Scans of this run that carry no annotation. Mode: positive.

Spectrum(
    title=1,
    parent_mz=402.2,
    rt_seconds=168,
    mass_to_charge=[216.1,216.2,217.1,252.1,253.1,266.1,295.1,296.1,297.1,402.2],
    relInt=[1953,293,374,684,315,309,5981,890,385,10000]
)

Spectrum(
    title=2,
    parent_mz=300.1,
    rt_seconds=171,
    mass_to_charge=[101.8,175.2,195.1,203.9,229.3,259.0,271.1,272.1,285.1,300.1],
    relInt=[756,756,992,696,726,696,9702,1881,667,10000]
)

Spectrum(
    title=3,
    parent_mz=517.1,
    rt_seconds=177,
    mass_to_charge=[78.7,175.1,249.1,268.2,269.2,270.1,270.2,286.2,287.2,395.7],
    relInt=[444,427,453,10000,4851,1179,1144,538,581,657]
)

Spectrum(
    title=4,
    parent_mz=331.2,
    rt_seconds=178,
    mass_to_charge=[104.7,121.1,158.1,182.4,218.1,284.9,286.1,309.2,329.1,331.2],
    relInt=[725,591,510,577,1329,725,792,591,537,10000]
)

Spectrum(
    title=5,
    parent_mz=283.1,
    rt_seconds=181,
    mass_to_charge=[165.1,192.1,227.1,228.1,229.0,241.0,255.1,257.1,266.1,283.1],
    relInt=[673,1004,10000,1461,2761,623,1115,964,884,2365]
)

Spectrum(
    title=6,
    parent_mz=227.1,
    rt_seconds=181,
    mass_to_charge=[163.9,165.1,192.1,201.9,210.1,210.6,219.1,219.6,220.1,227.0],
    relInt=[703,933,2717,635,1879,825,10000,4636,1946,3892]
)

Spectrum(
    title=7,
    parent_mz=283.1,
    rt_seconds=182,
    mass_to_charge=[121.9,165.1,227.1,228.1,229.0,241.1,255.1,266.1,283.1,283.2],
    relInt=[896,987,10000,1584,2754,1520,1338,844,5078,961]
)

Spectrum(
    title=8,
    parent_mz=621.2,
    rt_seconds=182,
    mass_to_charge=[322.1,323.1,324.1,325.1],
    relInt=[10000,1655,3877,536]
)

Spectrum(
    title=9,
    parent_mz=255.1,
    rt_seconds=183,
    mass_to_charge=[89.8,140.1,157.2,167.1,201.2,202.2,205.9,248.5,253.1,255.2],
    relInt=[1360,10000,2373,1290,6636,1129,1129,1290,1175,1221]
)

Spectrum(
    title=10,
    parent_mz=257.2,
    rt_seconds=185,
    mass_to_charge=[91.6,140.1,158.0,184.4,196.1,201.2,255.1,257.1,257.1,257.2],
    relInt=[440,1698,485,485,485,1087,593,773,1087,10000]
)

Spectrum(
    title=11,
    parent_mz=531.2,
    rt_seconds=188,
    mass_to_charge=[297.0,300.0,310.0,315.1,316.1,317.1,325.0,326.0,327.0,531.2],
    relInt=[1100,1951,1093,5181,795,2235,4922,656,2035,10000]
)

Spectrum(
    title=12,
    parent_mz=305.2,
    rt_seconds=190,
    mass_to_charge=[229.0,230.1,234.1,243.0,244.1,245.1,258.1,285.1,286.1,303.1],
    relInt=[2568,6074,1203,907,1764,1019,1009,2222,10000,3467]
)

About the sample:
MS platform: maXis
Preparation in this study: Compounds in DMSO at 10 mM, pooled from plate wells, analysed by LC-MS/MS on a maXis qTOF.
Run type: standard
Extract: DMSO
Material: pooled drug library compounds in DMSO
Source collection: NIH clinical collection plate
Title: FDA(Selleckchemicals) NIHcollectionIandII
Repository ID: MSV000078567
